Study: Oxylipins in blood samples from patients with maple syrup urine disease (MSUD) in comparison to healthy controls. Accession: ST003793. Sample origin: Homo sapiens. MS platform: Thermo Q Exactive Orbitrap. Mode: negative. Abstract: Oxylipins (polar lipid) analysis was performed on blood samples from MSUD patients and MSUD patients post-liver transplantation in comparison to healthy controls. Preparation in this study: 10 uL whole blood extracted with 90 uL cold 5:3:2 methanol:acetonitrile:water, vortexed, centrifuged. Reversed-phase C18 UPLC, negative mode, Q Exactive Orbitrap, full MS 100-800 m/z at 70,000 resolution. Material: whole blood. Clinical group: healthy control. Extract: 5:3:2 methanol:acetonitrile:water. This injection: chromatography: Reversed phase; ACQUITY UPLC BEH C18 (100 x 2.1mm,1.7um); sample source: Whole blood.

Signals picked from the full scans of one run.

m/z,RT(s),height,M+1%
130.086,117,6.4e5,-
254.067,118,9.0e5,13
397.151,118,1.8e6,22
117.927,119,1.1e6,-
199.006,119,8.0e5,-
116.927,120,8.4e6,-
411.130,120,3.4e6,20
144.044,122,2.2e6,8
238.072,123,2.6e6,12
460.176,124,1.1e7,22
482.158,124,1.1e6,22
492.202,124,7.9e5,25
116.927,124,9.2e6,-
174.955,124,4.2e6,-
306.077,124,9.2e5,12
143.070,124,6.6e5,8
187.097,125,6.0e6,9
432.181,125,3.1e6,21
476.208,125,8.7e5,22
516.202,126,1.5e6,23
474.192,126,1.1e6,26
189.112,127,1.7e6,9
345.156,128,1.0e6,19
224.061,129,6.6e5,-
245.049,129,1.7e6,10
313.120,130,4.2e6,17
116.927,131,9.3e6,-
383.154,131,3.6e6,21
397.151,132,5.5e5,21
389.136,132,1.0e6,20
255.114,133,1.2e6,17
134.060,135,4.6e6,9
178.050,135,2.3e6,9
189.112,135,1.2e6,-
532.234,135,8.2e5,29
313.120,136,4.5e6,18
530.218,137,5.4e5,26
213.022,137,1.1e6,9
448.213,137,7.5e5,20
145.086,138,8.4e6,8
162.055,141,3.0e6,10
112.984,141,2.1e6,-
134.046,141,1.5e6,-
221.118,143,3.5e6,13
289.106,143,2.3e6,15
201.113,143,1.2e6,11
351.076,143,5.7e5,14
158.974,144,2.4e6,-
223.028,144,5.4e5,-
235.097,145,7.7e6,13
257.079,145,5.5e6,15
369.174,145,9.5e5,20
325.067,145,5.7e5,14
191.107,145,1.0e7,13
313.120,145,2.8e6,19
281.103,145,1.9e6,15
319.050,145,8.3e5,16
213.113,145,6.7e5,12
471.203,145,6.0e5,29
413.201,146,1.6e6,22
271.109,146,7.4e5,15
259.112,148,7.8e5,12
159.102,148,6.5e5,10
502.223,148,5.8e5,25
112.984,149,2.2e6,-
656.286,152,8.0e5,36
157.086,154,7.0e5,9
313.120,154,3.9e6,18
174.955,156,6.0e6,-
658.302,156,6.3e5,36
164.926,156,6.1e5,-
115.075,157,6.0e5,8
227.129,158,6.1e5,17
208.061,158,4.9e6,11
164.071,158,4.5e6,9
367.158,158,2.5e7,21
500.207,159,1.1e6,25
171.102,160,1.2e6,11
192.066,160,8.5e5,9
313.120,160,4.6e6,19
215.128,162,5.5e5,13
369.174,166,1.6e6,22
616.291,166,1.2e6,35
242.176,166,3.6e6,13
159.102,167,6.8e5,8
157.086,167,7.9e5,10
174.955,169,5.9e6,4
397.206,169,2.5e6,24
112.984,169,2.5e6,-
158.975,169,2.2e6,13
213.113,169,9.0e5,13
514.285,169,5.6e5,33
369.228,169,5.4e5,23
158.975,171,2.1e6,-
171.102,173,6.7e5,9
221.082,175,9.5e5,14
369.174,176,4.9e6,21
267.114,176,9.9e5,15
173.117,177,5.8e5,10
399.221,177,9.5e5,25
